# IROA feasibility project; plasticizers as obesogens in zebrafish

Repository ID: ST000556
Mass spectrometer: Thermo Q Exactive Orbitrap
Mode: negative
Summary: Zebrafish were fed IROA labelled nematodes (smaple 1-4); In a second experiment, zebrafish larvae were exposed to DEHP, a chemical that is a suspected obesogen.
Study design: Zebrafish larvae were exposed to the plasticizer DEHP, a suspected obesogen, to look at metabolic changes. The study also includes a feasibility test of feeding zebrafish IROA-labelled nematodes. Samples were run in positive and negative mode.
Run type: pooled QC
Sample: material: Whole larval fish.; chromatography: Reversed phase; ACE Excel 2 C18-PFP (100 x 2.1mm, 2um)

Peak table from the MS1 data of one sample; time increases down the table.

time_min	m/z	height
0.62	170.871	5.3e4
0.62	424.911	4.9e4
0.62	145.098	3.4e4
0.62	128.878	2.6e4
0.62	218.809	2.1e4
0.62	132.970	1.7e4
0.62	208.979	1.6e4
0.62	294.956	1.0e5
0.62	132.868	9.0e4
0.62	276.967	8.6e4
0.62	134.865	8.0e4
0.62	210.992	7.6e4
0.62	161.868	7.3e4
0.62	408.943	6.9e4
0.62	148.983	6.3e4
0.62	159.870	6.1e4
0.62	328.981	5.6e4
0.62	344.954	5.0e4
0.62	163.865	4.9e4
0.62	130.973	4.7e4
0.62	318.951	4.2e4
0.62	225.969	3.7e4
0.62	362.944	3.6e4
0.62	125.909	3.6e4
0.62	324.963	3.4e4
0.62	281.094	3.4e4
0.62	257.096	3.0e4
0.62	123.902	2.6e4
0.62	202.996	2.1e4
0.62	430.927	1.7e4
0.63	330.996	9.1e4
0.63	155.028	8.0e4
0.63	122.991	7.9e4
0.63	346.970	7.6e4
0.63	265.120	7.1e4
0.63	93.995	6.9e4
0.63	183.096	6.4e4
0.63	308.989	5.9e4
0.63	114.002	5.2e4
0.63	132.995	4.8e4
